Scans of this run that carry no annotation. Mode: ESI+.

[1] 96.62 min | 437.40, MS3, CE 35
m/z 265.3903: 999
m/z 148.7743: 991
m/z 363.8842: 612
m/z 152.9867: 431
m/z 208.7082: 365
m/z 237.4538: 315
m/z 247.2441: 246
m/z 182.7980: 240
m/z 191.0243: 221
m/z 211.2329: 211
m/z 155.0938: 169
m/z 135.3948: 146
m/z 209.3102: 114

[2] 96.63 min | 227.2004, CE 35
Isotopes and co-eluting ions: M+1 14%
m/z 209.1367: 999
m/z 191.1253: 260
m/z 142.9712: 53
m/z 170.9972: 52
m/z 157.0570: 43

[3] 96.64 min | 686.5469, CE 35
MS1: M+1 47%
m/z 355.2836: 999
m/z 566.4637: 745
m/z 637.5831: 538
m/z 383.3536: 514
m/z 549.4851: 514
m/z 409.3839: 430
m/z 381.4163: 249
m/z 521.5627: 185
m/z 425.3378: 177
m/z 567.4501: 176
m/z 426.3442: 169
m/z 397.4339: 155
m/z 398.4303: 145
m/z 668.1006: 145

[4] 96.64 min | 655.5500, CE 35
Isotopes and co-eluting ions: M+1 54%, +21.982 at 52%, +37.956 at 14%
m/z 637.6339: 999
m/z 373.3506: 157
m/z 355.3889: 146
m/z 636.7643: 112
m/z 477.3930: 102
m/z 384.0255: 90
m/z 583.5469: 81
m/z 580.1503: 80
m/z 458.3506: 77
m/z 462.3338: 75
m/z 518.3995: 73
m/z 447.3536: 73
m/z 482.5250: 73
m/z 497.6973: 71

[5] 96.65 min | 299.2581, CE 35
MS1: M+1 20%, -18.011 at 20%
m/z 281.2099: 999

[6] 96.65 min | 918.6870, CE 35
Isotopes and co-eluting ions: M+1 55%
m/z 902.5338: 999
m/z 580.4203: 503
m/z 831.4854: 488
m/z 815.1870: 256
m/z 643.1061: 212
m/z 513.5616: 193
m/z 813.3155: 172
m/z 578.6190: 171
m/z 859.9841: 157
m/z 586.6328: 126
m/z 807.8981: 100

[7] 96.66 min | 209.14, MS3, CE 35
m/z 191.1175: 999
m/z 135.0932: 61
m/z 109.0820: 55
m/z 149.1214: 45

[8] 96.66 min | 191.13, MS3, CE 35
m/z 135.0955: 999
m/z 149.1223: 654
m/z 120.9885: 294
m/z 109.0359: 264
m/z 95.0168: 238
m/z 107.0727: 137
m/z 163.1039: 132
m/z 80.9000: 73
m/z 123.1198: 53
m/z 83.0321: 41

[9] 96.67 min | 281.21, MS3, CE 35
m/z 263.3006: 999
m/z 245.1773: 359
m/z 207.1120: 159
m/z 168.9330: 140
m/z 179.1320: 106
m/z 139.2234: 99
m/z 207.7454: 92
m/z 167.2505: 74
m/z 113.2443: 66

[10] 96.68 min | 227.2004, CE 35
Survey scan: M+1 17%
m/z 209.1190: 999
m/z 191.1228: 246
m/z 143.0533: 52
m/z 171.0653: 51
m/z 156.9701: 48

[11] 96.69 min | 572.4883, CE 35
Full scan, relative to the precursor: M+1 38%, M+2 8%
m/z 439.4113: 999
m/z 327.3464: 626
m/z 383.4097: 294
m/z 299.2304: 197
m/z 411.4420: 152
m/z 355.4130: 116

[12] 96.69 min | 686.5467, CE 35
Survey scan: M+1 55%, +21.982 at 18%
m/z 355.4257: 999
m/z 566.6219: 928
m/z 549.4684: 861
m/z 637.5692: 685
m/z 383.3542: 470
m/z 426.4277: 222
m/z 381.2469: 207
m/z 411.3658: 193
m/z 521.5944: 162
m/z 384.4507: 146
m/z 538.8362: 144
m/z 565.7623: 116
m/z 398.0983: 106
m/z 598.4586: 100

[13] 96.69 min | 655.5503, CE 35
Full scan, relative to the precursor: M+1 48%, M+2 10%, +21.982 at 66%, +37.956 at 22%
m/z 637.1204: 999
m/z 521.4319: 314
m/z 637.8902: 261
m/z 426.3902: 221
m/z 327.2348: 200
m/z 525.4277: 198
m/z 411.4372: 192
m/z 511.5925: 188
m/z 485.4620: 178
m/z 539.3426: 175
m/z 609.7905: 160
m/z 432.7537: 153
m/z 506.6537: 147
m/z 536.4185: 135

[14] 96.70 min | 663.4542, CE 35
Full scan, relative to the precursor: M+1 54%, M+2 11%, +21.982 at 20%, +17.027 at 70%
m/z 607.3345: 999
m/z 551.3383: 525
m/z 495.2741: 41

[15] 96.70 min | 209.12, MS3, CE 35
m/z 191.1929: 999
m/z 135.0697: 66
m/z 149.0224: 57
m/z 109.0949: 46

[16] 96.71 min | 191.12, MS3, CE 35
m/z 135.1187: 999
m/z 149.0609: 730
m/z 121.0123: 356
m/z 108.9793: 195
m/z 107.0267: 172
m/z 163.1328: 145
m/z 94.9696: 83
m/z 123.0183: 65
m/z 80.9372: 47

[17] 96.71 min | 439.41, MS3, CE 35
m/z 210.9946: 999
m/z 155.1044: 832
m/z 137.0641: 201
m/z 239.2494: 175
m/z 126.9631: 136
m/z 193.1278: 102
m/z 182.9187: 68
m/z 135.3100: 56
m/z 213.5993: 55

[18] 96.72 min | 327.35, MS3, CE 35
m/z 155.0426: 999
m/z 99.0078: 360
m/z 95.0045: 123

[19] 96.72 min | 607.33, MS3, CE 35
m/z 551.3660: 999
m/z 495.2585: 380

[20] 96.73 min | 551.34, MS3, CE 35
m/z 495.3294: 999

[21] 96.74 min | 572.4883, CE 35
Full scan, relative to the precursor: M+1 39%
m/z 439.4885: 999
m/z 327.3212: 568
m/z 383.4096: 268
m/z 299.2930: 189
m/z 411.2534: 142
m/z 355.3340: 75

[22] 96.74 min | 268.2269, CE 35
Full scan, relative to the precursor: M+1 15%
m/z 235.9260: 999
m/z 218.1058: 425
m/z 222.0101: 376
m/z 250.0417: 309
m/z 150.8858: 242
m/z 251.1585: 147
m/z 226.8470: 140
m/z 138.0888: 81
m/z 173.1631: 67
m/z 226.0470: 51

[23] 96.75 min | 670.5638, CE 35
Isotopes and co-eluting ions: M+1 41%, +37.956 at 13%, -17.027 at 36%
m/z 565.5023: 999
m/z 653.0477: 507
m/z 397.3920: 372
m/z 355.3659: 309
m/z 425.4245: 260
m/z 537.5623: 246
m/z 383.3562: 178
m/z 652.0840: 124

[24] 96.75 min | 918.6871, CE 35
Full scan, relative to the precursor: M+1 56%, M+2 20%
m/z 901.6396: 999
m/z 902.8464: 846
m/z 578.4272: 469
m/z 885.1514: 392
m/z 875.4003: 351
m/z 804.9099: 309
m/z 888.8124: 232
m/z 771.2408: 208
m/z 652.0852: 206
m/z 803.4669: 169
m/z 639.6602: 151
m/z 522.7891: 135
m/z 351.3262: 135
m/z 577.0139: 132

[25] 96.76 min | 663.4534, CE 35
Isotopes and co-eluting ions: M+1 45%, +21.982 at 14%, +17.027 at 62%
m/z 607.3638: 999
m/z 551.3757: 471
m/z 495.2814: 62

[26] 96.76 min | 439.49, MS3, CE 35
m/z 155.0037: 999
m/z 211.0921: 973
m/z 183.0557: 383
m/z 239.1432: 240
m/z 137.0198: 127
m/z 150.9041: 89
m/z 221.0960: 74
m/z 164.7164: 53
m/z 192.4167: 50

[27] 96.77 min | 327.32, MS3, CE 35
m/z 154.9384: 999
m/z 98.8145: 136
m/z 95.0756: 114

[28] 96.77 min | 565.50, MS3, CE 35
m/z 280.9264: 999
m/z 253.1251: 665
m/z 245.3630: 610
m/z 189.2063: 331
m/z 263.1108: 313
m/z 519.7194: 226
m/z 224.6393: 151
m/z 197.3863: 118
m/z 221.2045: 107
m/z 441.0021: 97

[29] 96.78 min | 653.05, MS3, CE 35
m/z 519.5709: 999
m/z 219.0962: 555
m/z 333.0330: 431
m/z 431.0680: 401
m/z 503.5604: 252

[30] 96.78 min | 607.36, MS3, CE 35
m/z 551.3143: 999
m/z 495.3254: 287

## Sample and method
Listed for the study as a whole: food metagenome, blank sample
Mass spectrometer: LTQ-FT (Thermo Fisher Scientific)
This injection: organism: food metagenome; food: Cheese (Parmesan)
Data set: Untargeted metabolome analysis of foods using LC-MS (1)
